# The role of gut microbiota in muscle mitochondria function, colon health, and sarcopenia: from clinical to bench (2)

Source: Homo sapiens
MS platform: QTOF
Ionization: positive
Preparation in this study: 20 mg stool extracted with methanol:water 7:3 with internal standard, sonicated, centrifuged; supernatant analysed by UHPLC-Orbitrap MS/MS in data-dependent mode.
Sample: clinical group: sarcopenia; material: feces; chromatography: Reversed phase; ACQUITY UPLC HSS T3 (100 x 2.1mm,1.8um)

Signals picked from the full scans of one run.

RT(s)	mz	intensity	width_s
220	241.105	7.7e2	15
220	283.114	5.2e2	19
220	182.082	3.9e2	2
220	211.095	3.7e2	12
220	84.081	3.5e2	14
220	167.106	1.4e3	38
220	205.017	1.4e3	3
220	279.120	1.1e3	35
220	110.097	1.1e3	4
220	210.110	1.1e3	3
220	267.121	9.4e2	36
220	265.038	7.0e2	3
220	211.034	6.6e2	3
220	95.049	6.1e2	40
220	239.102	5.2e2	2
220	323.154	4.2e2	2
220	246.043	4.2e2	2
220	125.059	3.8e2	5
220	287.020	3.8e2	2
221	281.136	1.3e3	20
221	225.148	7.6e2	38
221	125.096	6.7e2	8
221	151.075	4.8e2	40
221	215.127	3.9e2	24
221	285.131	3.7e2	19
221	67.054	2.6e2	3
221	269.137	6.9e2	24
221	79.055	5.7e2	37
221	214.108	5.4e2	6
221	669.298	4.2e2	3
221	111.080	3.3e2	17
222	211.133	1.1e3	18
222	159.149	9.1e2	3
222	339.181	4.0e2	13
222	193.122	4.9e2	11
223	121.102	3.4e2	7
223	133.102	3.3e2	7
223	331.129	4.3e2	3
223	337.167	4.1e2	3
223	71.953	3.0e2	9
224	451.251	1.1e3	3
224	629.313	8.9e2	2
224	174.112	4.5e2	2
224	467.223	3.4e2	2
224	83.085	2.8e2	5
225	97.065	4.6e2	21
225	126.998	3.2e2	5
226	347.203	3.1e2	5
226	271.154	3.2e2	3
226	85.029	2.7e2	9
227	697.360	1.2e3	2
227	311.146	5.4e2	19
227	81.033	4.2e2	42
227	266.137	8.2e2	4
227	151.112	5.2e2	31
228	194.117	1.1e3	5
228	149.096	3.3e2	4
228	262.981	5.9e2	32
228	288.180	4.5e2	2
228	77.039	3.3e2	12
228	107.967	4.4e2	50
229	340.179	5.8e2	3
229	337.700	5.6e2	2
229	673.340	5.5e2	2
229	337.164	5.5e2	17
229	338.967	5.4e2	14
229	329.187	4.5e2	2
230	315.167	4.5e2	3
230	107.049	3.0e2	4
231	172.133	6.9e2	14
231	309.131	4.2e2	39
232	221.116	1.2e3	30
232	241.144	1.1e3	34
232	741.385	9.1e2	3
232	155.107	7.8e2	22
232	127.076	6.5e2	23
232	211.095	5.5e2	7
232	377.233	4.3e2	2
232	267.158	4.2e2	35
232	139.075	3.9e2	8
232	249.043	3.9e2	2
232	240.987	3.8e2	9
232	69.994	2.6e2	3
232	269.142	1.3e3	2
232	291.125	9.0e2	3
232	379.711	4.5e2	2
232	335.147	4.2e2	12
232	125.026	4.0e2	5
232	323.146	3.4e2	16
232	83.050	3.3e2	9
233	498.782	3.4e2	3
233	339.181	5.1e2	6
234	113.060	8.0e2	38
234	496.303	3.8e2	3
234	207.138	3.2e2	10
234	359.714	1.1e3	3
234	357.236	7.0e2	3
234	351.201	6.0e2	2
234	382.222	4.8e2	3
234	717.365	4.6e2	2
234	295.115	3.5e2	5
234	353.157	3.1e2	8
235	223.132	1.2e3	42
235	362.190	7.9e2	3
235	100.076	5.2e2	9
235	205.122	4.5e2	51
235	197.117	1.3e3	30
235	99.044	8.7e2	49
235	107.086	6.6e2	18
235	199.094	4.6e2	13
235	261.992	3.9e2	2
235	137.097	3.9e2	34
235	214.108	3.3e2	4
235	257.137	3.0e2	4
235	283.114	2.5e2	3
236	237.110	1.2e3	23
236	265.038	1.1e3	3
236	223.094	9.5e2	34
236	253.143	9.2e2	30
236	404.170	9.1e2	5
236	179.107	8.1e2	29
236	199.133	6.9e2	33
236	361.173	6.9e2	3
236	246.044	6.8e2	3
236	251.126	6.7e2	38
236	196.097	6.5e2	3
236	297.131	6.4e2	14
236	337.162	5.6e2	12
236	323.184	5.1e2	44
236	321.169	5.1e2	41
236	198.114	4.2e2	3
236	255.121	4.1e2	46
236	274.164	3.9e2	16
236	299.147	3.9e2	11
236	355.174	3.8e2	11
236	107.049	3.7e2	5
236	149.097	3.5e2	6
236	213.112	3.3e2	8
236	99.081	2.9e2	4
236	243.121	2.8e2	4
236	133.101	2.7e2	7
236	276.180	2.5e2	3
236	251.173	1.1e3	3
236	211.034	1.1e3	4
236	347.157	1.1e3	3
236	401.724	1.0e3	3
236	255.159	9.6e2	28
236	258.170	7.2e2	9
236	404.200	7.1e2	2
236	95.085	6.2e2	34
236	263.126	6.2e2	33
236	785.412	6.0e2	2
236	123.081	5.9e2	19
236	287.020	5.8e2	3
236	253.105	5.3e2	40
236	85.065	4.9e2	39
236	311.146	4.6e2	32
236	126.091	4.6e2	5
236	299.184	3.3e2	9
236	111.080	3.2e2	8
236	285.130	3.2e2	7
236	363.177	2.9e2	4
236	292.174	2.8e2	5
237	780.455	1.0e3	3
237	81.070	8.7e2	35
237	518.317	6.1e2	3
237	155.070	4.4e2	27
237	71.049	4.3e2	29
237	523.272	3.9e2	2
237	271.154	3.9e2	21
237	67.054	3.8e2	17
237	229.143	2.8e2	8
237	181.122	1.4e3	40
237	399.247	7.4e2	2
237	520.794	6.3e2	4
237	93.070	5.0e2	40
237	113.096	4.4e2	10
237	213.148	3.5e2	10
238	539.302	9.1e2	2
238	89.060	2.8e2	8
238	360.228	4.5e2	6
238	121.101	3.9e2	13
238	137.060	3.5e2	10
239	379.249	1.1e3	3
239	384.204	6.6e2	2
239	97.065	4.4e2	26
239	204.124	4.3e2	4
239	163.112	4.2e2	22
239	257.138	2.8e2	2
239	745.416	1.2e3	3
239	381.727	1.1e3	3
239	107.967	3.8e2	6
239	172.977	3.1e2	3
240	295.152	1.0e3	38
240	307.163	5.1e2	2
240	237.059	5.0e2	2
240	196.033	4.0e2	2
240	226.144	4.0e2	2
240	256.054	3.5e2	2
240	177.947	3.3e2	4
241	540.330	8.9e2	4
241	278.036	5.4e2	3
241	210.113	3.2e2	3
241	545.285	2.9e2	3
241	824.481	1.0e3	2
241	542.808	9.1e2	5
241	421.259	6.8e2	3
241	310.163	4.2e2	2
241	829.438	3.9e2	2
242	273.167	1.1e3	5
242	195.063	7.3e2	2
242	288.181	5.5e2	6
242	247.107	5.5e2	2
242	423.737	5.3e2	2
242	338.967	3.3e2	4
242	347.106	5.6e2	3
242	325.123	3.5e2	2
242	262.981	3.3e2	5
243	314.196	3.3e2	5
243	564.820	1.2e3	5
243	208.060	5.4e2	6
243	567.298	3.8e2	4
244	403.740	1.1e3	3
244	401.263	1.1e3	3
244	789.441	6.7e2	2
244	583.328	5.8e2	2
244	118.065	4.9e2	4
244	365.113	4.7e2	4
244	158.060	4.6e2	2
244	176.070	9.9e2	4
244	361.118	8.2e2	3
244	333.123	7.3e2	3
244	244.028	7.0e2	3
244	292.118	6.5e2	3
244	91.055	5.7e2	19
244	206.081	4.8e2	3
244	309.178	4.3e2	5
245	275.118	1.1e3	5
245	263.121	6.7e2	4
245	679.508	5.4e2	3
245	77.039	4.8e2	16
245	367.128	4.3e2	2
245	540.254	3.7e2	2
245	701.492	3.2e2	2
245	164.071	2.8e2	3
245	307.108	6.8e2	3
245	162.054	5.5e2	4
245	868.507	5.3e2	2
245	134.060	5.2e2	5
245	359.157	4.9e2	4
245	443.272	4.7e2	2
245	182.082	4.2e2	10
245	445.750	4.2e2	2
245	309.130	3.4e2	10
245	219.137	3.2e2	8
245	351.135	3.1e2	3
246	137.097	2.4e2	5
247	109.101	8.2e2	3
247	227.113	6.6e2	2
247	246.065	6.0e2	2
247	193.122	5.5e2	14
247	309.168	2.8e2	5
247	589.311	6.5e2	4
248	828.513	1.2e3	3
248	423.275	1.0e3	3
248	293.136	8.5e2	33
248	325.093	4.1e2	2
248	428.230	4.0e2	2
248	833.468	3.8e2	2
248	151.112	3.2e2	4
248	425.753	9.1e2	3
248	281.174	7.4e2	36
248	337.164	5.6e2	17
248	285.131	3.6e2	4
248	299.184	3.3e2	4
249	151.074	3.3e2	9
249	491.274	1.2e3	3
249	622.398	1.1e3	3
249	237.148	7.7e2	39
249	496.229	6.4e2	3
249	474.248	5.5e2	2
249	616.833	4.8e2	3
249	467.764	4.8e2	2
249	313.162	3.8e2	2
249	253.105	3.6e2	3
249	627.353	3.6e2	2
249	100.076	3.3e2	7
249	155.107	2.8e2	7
249	207.138	2.6e2	8
250	611.328	9.3e2	4
250	213.148	5.0e2	12
250	461.311	3.8e2	2
250	177.948	3.3e2	6
250	619.311	3.3e2	3
250	217.105	2.8e2	3
250	195.137	5.2e2	12
250	229.143	3.0e2	10
251	338.967	4.8e2	16
251	432.345	6.0e2	3
251	872.538	5.8e2	2
251	107.967	4.7e2	18
252	447.766	1.0e3	2
252	445.288	9.3e2	3
252	374.243	4.1e2	5
252	93.069	3.8e2	9
252	638.847	4.8e2	3
252	159.992	4.2e2	31
252	153.092	3.2e2	3
252	85.065	2.9e2	11
252	276.180	2.8e2	6
252	265.105	2.8e2	2
253	633.337	9.5e2	4
253	641.325	3.6e2	2
253	355.174	3.4e2	2
253	141.090	3.1e2	9
253	175.028	3.9e2	23
253	214.988	3.9e2	7
253	331.162	3.9e2	2
253	259.939	3.6e2	7
253	79.055	3.3e2	8
254	194.118	8.2e2	6
254	279.158	6.5e2	40
254	197.153	4.2e2	10
254	666.425	6.3e2	2
254	240.987	2.7e2	8
254	335.147	2.3e2	4
255	655.350	9.7e2	4
255	137.060	3.6e2	2
255	467.301	9.0e2	2
255	660.859	5.4e2	3
255	385.211	5.1e2	2
255	223.094	4.1e2	2
256	265.023	4.3e2	2
256	94.041	4.0e2	79
256	198.113	3.3e2	2
257	446.325	7.5e2	4
257	266.107	7.5e2	4
257	282.102	6.7e2	3
257	177.948	2.9e2	2
257	263.126	5.2e2	14
257	405.245	4.2e2	6
257	219.137	2.5e2	5
258	677.363	9.0e2	4
258	682.872	6.3e2	3
259	491.793	5.4e2	3
259	489.314	5.1e2	2
259	468.248	3.6e2	7
259	332.207	3.2e2	20
259	710.449	4.1e2	2
260	317.099	9.9e2	3
260	205.050	8.7e2	3
260	699.376	9.8e2	4
260	101.096	7.4e2	9
260	57.071	5.6e2	9
260	704.886	5.0e2	3
261	264.075	7.9e2	7
261	83.086	7.6e2	8
261	201.087	7.1e2	8
261	365.194	3.2e2	5
261	707.363	2.6e2	2
261	245.123	4.6e2	6
261	145.018	3.2e2	5
261	423.225	2.8e2	2
262	343.103	6.8e2	6
262	164.136	1.4e3	8
262	194.118	1.0e3	3
262	243.206	6.9e2	2
262	726.899	6.1e2	2
262	283.084	4.4e2	6
263	721.389	8.2e2	4
263	309.168	4.4e2	11
263	102.969	4.0e2	13
263	55.054	5.5e2	8
263	243.087	3.7e2	2
263	72.938	3.1e2	6
264	470.264	1.1e3	4
265	743.402	7.5e2	5
265	533.340	4.9e2	2
265	302.987	4.0e2	2
265	595.345	3.5e2	5
265	367.209	3.0e2	4
265	601.346	2.9e2	2
265	210.113	5.4e2	9
265	748.911	4.3e2	3
265	123.081	2.8e2	4
266	319.153	8.6e2	4
266	297.169	8.5e2	3
266	261.147	6.4e2	3
266	321.169	4.1e2	18
266	361.172	1.2e3	3
266	182.082	1.1e3	3
266	339.188	8.1e2	6
266	164.070	5.8e2	3
266	765.415	5.3e2	4
267	375.189	3.9e2	4
267	335.196	3.8e2	4
267	514.638	3.0e2	3
267	384.170	8.9e2	3
267	446.326	8.2e2	3
267	355.185	7.0e2	3
